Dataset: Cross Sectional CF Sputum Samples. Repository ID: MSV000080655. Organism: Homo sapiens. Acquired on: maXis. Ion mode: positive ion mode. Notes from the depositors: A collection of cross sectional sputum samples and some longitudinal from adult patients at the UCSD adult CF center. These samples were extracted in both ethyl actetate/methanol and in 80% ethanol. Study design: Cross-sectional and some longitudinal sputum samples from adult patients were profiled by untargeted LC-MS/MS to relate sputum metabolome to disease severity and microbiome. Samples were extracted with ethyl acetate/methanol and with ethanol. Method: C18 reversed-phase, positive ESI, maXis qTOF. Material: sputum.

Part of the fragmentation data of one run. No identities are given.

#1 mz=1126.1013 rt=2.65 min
62.9289 107
121.0083 111
144.0627 98
146.0444 142
188.0597 999
189.0622 234
198.9485 103
203.1202 107
204.0819 115
205.0868 740
206.0886 381
219.0408 109
366.1412 134
391.1935 111
488.3273 121
631.3467 98
632.1761 107
650.2673 105
688.1014 122
754.2651 100
755.3409 107
788.3376 117
850.2394 111
867.3020 98
921.9992 170
922.1551 98
923.0163 176
967.2558 100

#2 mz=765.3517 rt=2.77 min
101.0551 31
138.0793 27
181.0963 27
203.0919 28
212.0652 30
244.1218 141
244.3064 27
281.0108 32
297.1113 80
298.1141 34
306.7116 35
314.1434 36
323.1682 53
329.1046 27
341.1769 999
342.1776 120
397.1795 36
408.1518 35
425.1734 158
426.1779 64
426.3209 30
469.2327 42
470.2410 27
478.2086 32
523.2322 34
666.2667 30
763.3497 37
765.3625 32

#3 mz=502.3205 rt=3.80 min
86.0785 364
120.0647 312
136.0592 999
145.0714 203
157.0921 209
159.0772 252
173.1180 573
183.0967 300
184.0835 203
188.0588 200
190.0436 223
197.1189 343
197.8704 189
201.1133 859
205.0889 263
215.1320 318
223.0992 189
226.1532 200
235.1074 269
272.1604 280
284.0851 229
300.1843 349
302.2008 223
342.1715 189
343.0915 195
393.1659 195
395.2065 255
463.2962 195

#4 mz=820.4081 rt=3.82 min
120.0685 156
160.0310 160
160.0813 152
166.0757 216
213.1473 331
227.0927 214
244.1184 160
277.1064 148
295.1204 169
300.1868 173
308.1481 166
314.1246 269
316.1469 148
326.1813 148
356.1419 999
357.3505 171
363.9496 158
443.1682 254
459.7003 164
503.2005 179
521.2239 851
522.2214 379
528.2114 154
590.2513 210
608.2525 506
655.3255 206
802.4028 177
820.4024 731

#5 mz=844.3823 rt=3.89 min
101.0497 150
159.0767 180
187.0669 109
205.0833 182
211.1394 295
212.0883 136
229.1439 697
230.1476 234
258.1018 113
318.1770 183
339.1956 109
358.1462 203
368.1514 118
386.1630 134
387.1737 109
413.1212 123
415.2281 999
417.2411 154
430.1503 250
431.1501 176
459.5468 122
466.1838 131
496.2532 113
543.2854 213
640.2892 255
783.3910 143
837.1093 109
844.3754 729

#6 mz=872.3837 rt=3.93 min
187.0966 75
225.1229 64
229.1470 64
415.2416 61
438.2240 71
589.8207 61
608.2407 64
610.6110 68
619.1407 70
682.3409 85
697.8715 62
699.2638 78
708.0225 71
730.4128 69
747.3038 65
832.8241 69
841.2843 69
843.1016 77
843.1477 76
843.3555 77
843.8636 95
849.8626 73
867.3254 61
867.4425 75
867.5303 99
869.9267 69
870.1304 68
872.3806 999

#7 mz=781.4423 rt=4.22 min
115.0733 117
120.0630 114
129.0889 115
133.9705 117
211.1322 176
215.1245 243
228.1276 167
229.1455 999
230.1455 121
240.1617 143
255.0970 115
291.2397 126
293.1018 117
342.1961 179
354.1914 131
383.1917 260
422.2051 262
450.2704 131
496.3110 153
525.2938 190
535.2825 231
547.2303 126
553.3018 320
554.2885 138
554.4012 124
566.2167 157
674.9044 152
781.4499 143

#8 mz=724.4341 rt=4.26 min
138.0465 104
173.0821 132
187.1310 999
188.1410 90
191.0864 88
192.8217 88
197.1188 100
203.0918 91
215.1302 470
216.1357 88
227.0988 87
229.1453 260
311.6878 88
316.1456 191
330.1562 104
358.0272 96
425.7736 144
429.2223 116
429.2344 130
484.3235 91
510.3277 155
578.4149 88
591.2758 112
593.3502 97
684.3102 93
704.4247 100
721.3346 111
722.0555 88

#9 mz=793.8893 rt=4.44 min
107.9479 124
173.1118 108
186.0713 132
205.0797 108
229.1461 281
230.1437 180
277.1427 108
279.1259 999
280.1347 180
309.1343 128
319.2330 126
323.2021 110
344.1201 116
354.6721 126
402.1723 112
437.2008 213
457.2142 128
534.2475 128
560.1308 112
568.2386 265
572.2645 128
573.2864 145
590.2675 132
626.3065 118
662.2801 134
701.3571 141
732.2886 128
752.2186 124

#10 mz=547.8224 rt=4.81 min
110.0673 91
157.1194 88
173.1159 172
177.0895 80
189.9832 118
201.1147 181
202.1208 101
217.0680 98
229.1450 999
230.1482 252
235.1104 115
236.1205 94
240.1682 87
259.1487 83
267.0356 87
267.1071 87
268.1581 129
277.0458 85
297.1693 92
344.1523 91
353.2137 81
389.8028 81
412.2573 83
463.2532 105
468.2445 92
468.2814 118
497.2988 106
507.2964 87

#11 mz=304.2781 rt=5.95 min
88.0556 312
90.0357 89
100.9108 55
105.0508 76
118.0702 363
130.0462 72
132.9714 72
169.0063 86
175.0188 60
205.0059 69
220.8777 77
224.2260 107
242.2387 72
244.2230 67
256.1810 76
256.2550 999
257.2569 227
259.9302 72
286.2754 128
301.3029 96
304.2748 133

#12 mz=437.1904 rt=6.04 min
120.0370 108
128.9398 98
171.1062 75
180.9919 96
184.9314 57
190.9847 69
198.9456 118
207.0834 131
227.1947 49
241.0273 63
249.9886 49
250.2558 53
252.9836 110
273.0860 88
284.9334 80
303.1126 98
303.1518 94
304.9821 84
305.1176 104
337.1886 84
361.2052 67
380.2965 75
383.1474 102
401.1326 90
417.1801 106
434.7684 86
435.2245 73
437.1892 999

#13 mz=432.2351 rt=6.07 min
81.0228 96
83.0271 88
83.9537 101
84.0302 103
91.0346 103
107.0685 609
108.0730 105
109.0227 109
111.0269 138
114.9939 116
117.0498 99
119.0707 999
120.0742 250
121.0761 149
129.0402 129
133.0510 307
134.0024 110
134.0557 110
134.9835 103
135.0655 729
136.0696 195
153.0960 107
166.0702 101
173.0570 94
180.9064 127
194.9699 88
199.1031 94
228.1637 99

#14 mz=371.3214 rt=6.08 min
95.0659 106
100.0438 54
113.0450 84
158.0378 91
176.0540 104
192.1377 92
211.2004 92
215.1712 124
221.0609 59
251.9444 49
254.1232 77
254.1549 79
256.8496 59
268.2558 999
268.3302 94
269.2631 144
272.2588 44
273.0334 91
323.3095 79

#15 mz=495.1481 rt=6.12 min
128.9376 121
134.9872 94
176.0513 166
181.0374 90
186.0632 105
240.2625 128
247.9997 101
248.8238 83
268.9264 110
303.2072 123
304.9578 130
322.9020 74
323.1343 90
338.0981 78
351.1693 81
352.0826 107
366.2628 76
374.2075 90
381.0839 101
382.0624 92
409.2718 65
427.9107 94
437.1880 999
438.2002 267
439.2191 107
479.2587 96
492.2491 128
492.3946 130

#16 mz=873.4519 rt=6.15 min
104.0897 92
125.0127 117
134.9849 91
165.0904 114
246.0657 97
268.9525 92
282.2652 92
337.1010 92
378.1133 109
407.3117 89
431.2193 96
437.0803 86
437.1904 999
437.2881 124
438.1927 244
453.1597 94
454.1606 160
455.1607 107
456.1764 132
459.2408 125
460.2383 163
463.3560 89
479.2588 91
490.2664 102
491.2908 99
517.1269 86
804.0770 96
840.4312 96

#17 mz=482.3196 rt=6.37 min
95.0698 123
109.0809 113
124.9825 155
134.0005 107
134.9919 107
135.1051 127
141.1874 97
159.0592 92
159.0768 97
164.9295 100
165.0010 102
176.0514 139
184.0604 999
184.0916 92
194.0494 107
258.9440 102
280.8942 103
284.9134 109
306.7589 92
337.0957 143
338.0973 97
339.2690 115
354.9271 125
357.2341 102
377.1746 123
407.0591 102
417.1925 90
427.1258 88

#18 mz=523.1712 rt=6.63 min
104.0893 485
111.0372 115
124.9829 169
134.9894 147
138.8933 131
148.1042 109
159.9756 113
163.1241 131
170.0026 115
182.0685 135
184.0600 999
185.0681 292
185.9872 109
194.9836 109
235.1011 145
293.1492 113
313.2699 195
324.2714 111
337.2599 161
339.9646 145
380.0559 137
405.1877 117
428.7826 115
463.2058 125
475.1849 117
520.3449 139
521.3318 159
523.1658 113

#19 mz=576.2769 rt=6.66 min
138.0768 108
146.9666 577
163.0581 118
164.9803 116
173.0098 153
190.0242 108
221.0400 136
233.0632 128
240.0929 132
313.2657 999
314.1527 122
315.2813 105
316.2812 108
330.2882 153
337.1044 108
345.9286 112
394.2463 126
419.1718 118
459.2424 629
460.2391 190
465.1975 116
478.2671 116
487.2424 130
501.1316 124
506.2221 132
518.3221 120
519.3148 153
534.3187 110

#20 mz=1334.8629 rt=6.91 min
104.0912 128
409.0227 92
438.3032 138
439.3043 227
460.2759 999
461.0056 84
461.2771 170
477.2548 86
482.3640 170
483.3916 136
487.1552 86
497.4320 124
504.3448 132
522.3488 201
544.3296 118
545.3367 104
690.2464 82
701.3367 100
735.5635 112
852.6352 106
875.5842 112
897.5651 788
898.5744 379
899.5811 162
900.5156 88
902.4016 110
950.4821 84
1315.8622 108

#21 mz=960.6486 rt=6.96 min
104.0905 124
184.0654 58
215.9770 23
373.0588 24
419.3067 24
420.2761 25
438.2928 52
443.2574 26
469.7196 24
480.3412 278
481.3470 71
482.2475 31
482.3539 187
483.3547 51
485.2620 35
502.3249 54
504.3426 83
505.3459 23
522.3531 999
522.4222 23
523.3575 389
524.2621 29
524.3564 63
525.3595 34
544.3364 56
545.3369 37
583.4474 26
681.5107 23

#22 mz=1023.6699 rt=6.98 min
104.0908 396
105.0971 130
184.0622 100
233.0787 97
396.2346 97
403.4614 100
423.2808 99
439.3235 117
443.2498 141
480.3356 102
482.3669 111
502.2614 106
502.3266 533
502.4681 119
503.3215 163
504.3380 225
505.3330 152
506.3300 100
522.3502 228
523.3525 106
533.3220 131
544.3331 999
545.3388 150
548.2914 99
613.1386 99
720.2249 102
887.3864 102
965.4825 113

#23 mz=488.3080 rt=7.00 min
81.0479 128
95.0676 122
105.0508 120
113.9813 142
120.0653 265
120.9482 122
145.9889 197
146.9886 154
154.9971 120
173.0099 128
206.0947 148
221.2175 193
247.0489 130
313.2681 815
314.2704 349
316.1540 120
316.2924 156
317.2861 115
323.1486 150
328.3043 118
365.2928 302
367.2984 115
443.2477 136
445.2619 999
446.2696 324
447.2484 138
447.2757 296
448.2390 126

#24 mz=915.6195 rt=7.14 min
86.0766 87
104.0891 117
115.0387 92
133.1318 77
140.0627 95
185.0639 90
213.0912 95
353.2884 83
377.3211 74
421.2666 129
434.3051 78
435.2161 83
435.3032 178
446.3003 167
452.3077 551
453.3131 153
454.3217 102
463.9765 89
464.3087 999
464.6533 81
465.3093 236
466.3088 144
466.3348 156
467.3220 92
474.2843 95
518.3344 86
595.3371 89
626.1972 83

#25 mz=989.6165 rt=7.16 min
142.0105 65
181.0158 67
199.0436 82
212.0910 66
292.0882 85
292.2910 99
309.8336 70
310.3031 99
341.2949 152
370.9839 60
446.3035 107
464.3093 999
465.3146 169
466.3227 102
468.0401 61
496.2722 89
508.3666 59
520.5132 60
523.3699 59
527.2819 70
527.3249 77
530.3544 158
532.3593 78
535.3116 60
570.0020 60
750.9158 75
842.1831 74
981.5578 59

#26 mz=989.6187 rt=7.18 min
86.1135 112
133.0538 116
134.9179 118
173.0086 110
198.0454 121
226.1112 129
292.3058 188
310.3072 123
315.1296 106
336.1416 141
341.2979 98
414.8729 104
422.2556 116
464.3081 999
465.3130 480
466.3153 116
467.3246 157
471.2905 180
505.2298 102
508.2836 137
526.3177 182
530.3494 100
536.3703 149
592.2707 116
592.3143 100
666.4767 116
724.1455 110
986.4973 108

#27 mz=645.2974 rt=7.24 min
149.0494 101
149.1174 138
154.1556 113
159.0617 115
200.1476 128
230.0444 113
236.1083 130
238.1349 103
265.2617 101
270.9712 115
286.9820 559
287.9852 130
288.9813 103
304.9978 257
320.1503 124
341.2982 99
343.3124 128
367.2985 97
414.7597 150
431.2482 105
465.2294 999
466.2383 346
467.2324 134
471.2847 101
483.2710 101
526.2732 124
583.4460 116
645.2938 381

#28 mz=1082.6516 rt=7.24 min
104.0911 41
109.9401 36
163.0862 38
235.8548 41
267.1137 54
274.9981 34
341.2995 999
341.3618 33
341.9490 45
342.3018 413
356.7495 36
366.1336 33
423.2357 36
449.2666 36
452.3013 79
464.3105 59
474.2802 36
481.0666 42
481.3021 33
482.3182 591
483.3257 165
484.3350 99
510.3458 55
526.2852 36
572.4067 39
592.4730 45
623.3180 65
666.4771 33

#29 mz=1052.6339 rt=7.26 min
133.0676 136
149.0470 138
184.0565 132
190.8309 138
217.0562 122
224.0087 119
226.2368 132
238.0857 130
341.3025 214
378.2658 111
410.2762 136
452.3101 999
452.3716 122
453.3128 678
453.3841 132
454.3113 132
482.3099 122
483.3189 128
490.3324 119
495.2838 111
512.3101 115
526.3078 136
556.3691 117
570.2829 260
584.3248 181
639.3234 115
726.5796 119
1035.5240 117

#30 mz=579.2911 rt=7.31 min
82.0462 41
95.0640 51
98.9688 63
151.0171 50
155.0006 92
155.0257 48
163.1370 39
163.8640 43
173.0126 42
184.0699 46
239.9607 39
242.9665 42
245.0703 46
246.0658 41
249.2475 43
285.9478 108
300.9994 42
301.1342 999
301.1871 72
302.0804 42
302.1340 294
303.1360 58
332.1047 39
341.2969 119
342.1569 40
342.3113 45
352.2432 46
495.2245 50

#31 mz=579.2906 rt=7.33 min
95.0698 38
98.9657 38
116.9788 41
120.0632 39
121.0083 37
154.9991 107
177.1080 37
178.9835 44
184.0633 150
205.9092 40
206.9174 58
223.0872 49
226.9221 37
231.9478 50
256.9250 43
267.2631 38
274.2238 42
283.9476 37
292.7139 42
300.3409 46
301.1342 999
302.1377 169
303.1355 42
319.1362 46
341.3044 86
397.1649 40
479.2413 42
564.2648 41

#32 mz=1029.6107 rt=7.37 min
104.0506 47
146.9621 46
173.0099 49
184.0628 41
260.0423 46
341.2961 77
395.2538 46
443.2497 42
461.2626 106
463.2676 50
464.3064 41
482.3204 105
483.2491 43
504.3022 999
505.3047 380
506.3118 93
508.3556 46
524.4070 45
526.2792 62
526.3033 55
527.3289 43
546.3525 202
548.2951 675
548.3669 91
549.2946 188
550.2994 71
570.2800 50
963.6423 42

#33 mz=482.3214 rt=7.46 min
83.0670 54
83.9301 59
95.0646 50
98.9678 133
105.0916 61
110.0528 42
130.0667 48
132.0583 50
141.1473 47
142.0108 43
145.1122 42
146.8176 46
154.9963 124
155.0159 47
157.0050 51
177.1558 59
184.0594 58
198.0355 56
198.9711 48
216.0651 58
264.0135 45
268.2588 64
299.8280 49
310.3049 181
341.1502 61
341.2992 999
342.3018 496
343.2979 53

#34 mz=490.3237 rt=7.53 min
97.0809 68
112.0724 54
120.9499 71
124.9814 64
145.9841 109
159.0715 57
168.1620 50
176.9795 193
203.9793 53
220.0213 60
319.9008 50
362.1840 55
365.2953 57
367.3112 188
368.3159 52
368.3731 51
427.2581 59
429.2620 211
430.2679 93
437.1711 54
445.2622 522
446.2672 104
447.2787 999
448.2852 332
449.2406 61
468.2722 51
475.1630 50
481.2477 53

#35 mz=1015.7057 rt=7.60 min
87.8790 88
104.0903 51
105.0913 67
161.9835 48
184.0620 214
185.0666 58
415.1685 49
466.3260 129
487.2646 52
510.2846 58
511.2891 55
524.3743 59
530.3654 63
534.2914 50
534.3649 63
545.4135 50
546.3516 217
547.3554 83
548.2961 91
549.2979 124
550.3858 999
551.3872 480
552.4046 146
553.3450 48
555.2627 48
572.3626 53
573.3555 57
742.5291 49

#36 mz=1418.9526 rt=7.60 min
228.0525 53
386.7434 54
419.7176 51
427.4379 51
428.2562 51
466.3259 271
467.3267 130
467.8942 63
472.8178 60
482.3361 61
488.3086 999
489.3102 322
490.3155 89
493.2154 58
510.3141 56
546.3488 54
547.3419 57
550.3763 71
565.4080 51
606.6041 52
637.5804 61
725.5450 116
726.5618 51
933.6600 51
953.5054 51
953.6259 235
954.6406 176
955.6375 58

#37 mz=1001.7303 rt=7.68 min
104.0946 63
300.1445 64
341.3114 56
366.1563 73
466.3284 116
471.2789 64
492.3500 55
493.3438 79
508.3746 999
508.8558 70
509.3754 233
510.2952 107
510.3903 720
511.3911 310
511.4427 108
512.2606 57
512.3220 63
514.3224 308
515.3246 94
530.3495 100
532.3740 141
533.3758 58
534.2410 68
542.4844 61
666.4835 104
725.5531 202
726.5513 79
726.5924 62

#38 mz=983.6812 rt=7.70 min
131.0981 80
184.0593 68
195.1393 74
274.0759 70
312.3271 70
338.3394 110
345.1308 74
355.3130 69
418.3040 79
436.7232 68
471.2950 73
474.3315 93
488.3129 172
489.3296 73
492.3436 999
492.4494 76
493.3421 368
494.3487 93
495.3195 82
514.3246 171
515.3256 148
532.3906 74
536.3025 69
667.4945 87
668.4782 69
725.5532 112
726.5554 132
737.4627 69

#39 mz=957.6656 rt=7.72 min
104.0912 115
140.0582 132
142.0131 130
253.1609 130
277.2810 124
282.2687 128
366.1339 134
466.3238 429
466.3663 132
467.3265 115
468.3404 132
474.3341 216
488.3098 167
492.3422 999
493.3447 461
494.3601 130
496.3289 130
510.2978 117
531.3510 117
542.4885 115
558.5284 161
616.4956 122
666.4441 113
666.4767 124
703.5710 122
722.5585 113
725.5593 352
726.5643 196

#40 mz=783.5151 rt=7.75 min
86.0767 102
96.9401 50
146.9695 94
170.9816 45
184.0617 999
207.9829 54
229.1379 46
264.1138 45
295.0966 64
308.8763 53
315.2254 47
318.9388 50
337.2693 46
341.3009 45
428.0717 46
542.4852 78
576.5096 51
577.5175 72
599.4911 76
599.5217 47
666.4874 109
667.4953 54
723.4907 46
725.5575 194
725.6166 83
726.5496 95
736.2761 67
781.5049 59

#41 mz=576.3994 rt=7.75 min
81.9887 110
86.0749 132
104.0891 240
105.0917 122
124.9852 219
129.0868 130
140.0547 124
161.1524 132
167.9626 116
176.0568 132
184.0617 999
184.2186 99
185.0658 151
185.0885 112
289.2757 114
338.1050 112
351.1250 128
393.3216 101
394.3892 112
404.2487 99
406.3218 143
449.2366 130
511.2943 108
513.2696 120
517.3083 116
532.3090 112
535.2484 112
576.4014 354

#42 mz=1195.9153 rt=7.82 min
138.0372 107
184.0629 544
185.0673 107
186.0687 78
203.8150 89
204.0876 107
366.1299 84
493.3260 96
520.5193 80
557.2697 73
558.3777 105
567.3622 103
575.3450 78
605.7772 76
639.3137 92
664.8513 73
703.5706 999
704.5749 391
707.7423 73
708.1284 78
720.4809 73
725.5524 146
726.5531 281
798.5962 80
976.7196 80
1023.6158 100
1055.0366 114
1188.5175 91

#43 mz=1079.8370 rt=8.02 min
86.0785 120
104.0851 95
184.0559 243
341.2969 103
349.2535 85
544.4904 126
554.3453 113
559.5668 105
560.3995 91
576.5772 89
602.4157 122
614.4782 89
617.4570 115
650.1913 89
666.4754 174
667.4916 93
725.5558 999
725.6285 103
726.5596 519
727.5704 186
731.2191 91
756.5425 89
783.5296 89
785.5136 103
837.6905 87
878.4022 91
945.4083 89
1015.4532 87

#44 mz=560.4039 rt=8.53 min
91.0366 84
104.0891 328
105.1080 71
109.0856 119
111.1025 110
115.0325 68
119.0633 68
121.0807 75
123.1018 126
124.9240 77
137.1196 81
153.1134 172
164.9834 71
179.1621 90
233.1306 86
237.1882 69
245.2168 132
246.2282 74
262.1339 79
263.2266 113
312.3590 79
499.3150 171
501.3298 999
501.3895 159
502.3285 247
502.3854 104
503.3356 119
560.4025 230

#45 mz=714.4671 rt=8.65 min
86.0878 140
124.9839 117
141.0505 104
155.0011 120
159.0618 185
184.0635 705
219.1646 120
259.1695 122
307.1266 547
308.1310 203
325.1373 222
363.1805 203
364.1928 115
371.8390 118
437.1847 113
455.1943 113
473.1897 999
474.1868 344
475.2087 135
530.2516 258
533.3690 109
542.4832 188
543.5068 115
575.5128 126
587.0293 118
655.4304 117
666.4774 203
714.4700 154

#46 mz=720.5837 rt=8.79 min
55.9678 54
89.0422 60
97.1201 57
105.0487 59
111.0624 58
118.1191 54
121.0827 49
124.9837 56
146.9701 64
154.9984 58
184.0618 999
185.0632 122
200.9471 56
203.1768 98
216.9244 61
361.2701 100
364.2528 67
393.1460 56
462.2524 53
542.4898 116
542.5713 62
543.2521 51
575.5009 53
577.5144 56
578.5677 62
666.4821 120
666.5896 53
718.3972 78

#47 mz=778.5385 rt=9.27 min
115.0986 82
120.9867 86
146.9665 325
172.1014 97
184.0614 999
184.0909 154
185.0656 196
186.0622 175
195.1813 88
261.2464 88
270.2372 82
283.2820 83
338.2743 112
355.3585 89
363.2831 124
463.2242 107
465.2416 79
502.3531 82
577.5217 136
591.5756 107
595.4722 89
597.4813 89
599.4962 106
720.4522 137
721.5046 164
723.4948 105
733.5206 88
745.0300 92

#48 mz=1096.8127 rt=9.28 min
124.9862 108
173.0103 126
466.0524 133
521.2362 88
532.7590 96
546.4133 94
548.2457 98
548.2922 98
548.4042 999
549.4149 589
550.4097 326
550.4822 124
551.2614 92
551.4211 104
570.3787 167
572.4077 88
592.3856 114
612.6168 88
660.1297 108
671.1514 106
687.8837 124
697.4738 106
703.5559 120
726.5560 112
768.5666 94
784.5649 96
792.5699 90
853.5656 102

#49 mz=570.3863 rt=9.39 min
111.0374 135
124.9239 103
132.9829 130
145.9853 114
147.0176 103
149.1029 110
176.9771 452
178.9837 148
194.9506 135
227.1949 155
231.9420 100
243.8536 132
254.0854 155
327.2896 114
337.1304 148
402.1688 103
416.3769 123
509.3376 150
511.3451 246
524.2808 116
525.8159 103
527.3415 999
527.4445 182
528.3507 198
528.4311 141
529.3618 728
530.4201 103
570.3861 255

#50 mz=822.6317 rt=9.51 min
87.0535 101
124.9839 91
146.9666 98
184.0614 999
185.0567 126
186.8806 110
206.0493 96
230.1381 101
233.1669 101
267.1010 98
270.0658 100
305.9724 257
387.3424 103
446.4022 112
470.3406 124
568.1586 103
573.4827 93
585.5084 101
687.3463 119
725.5430 98
757.5015 107
757.5591 105
761.5328 199
762.5616 100
765.5775 103
794.6078 93
820.6124 192
822.6326 136

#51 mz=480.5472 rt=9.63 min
95.0680 113
125.0640 121
127.0148 131
149.0157 121
184.8776 200
205.9980 150
213.0712 101
224.9652 89
227.0303 113
229.2855 97
237.9205 99
239.1179 103
242.2710 131
254.2757 107
258.2921 89
272.8499 129
283.0443 97
286.2945 89
350.1573 89
410.2302 111
421.2143 111
423.2976 91
423.8418 91
425.0500 95
441.2928 123
452.1117 127
472.0625 97
480.5473 999
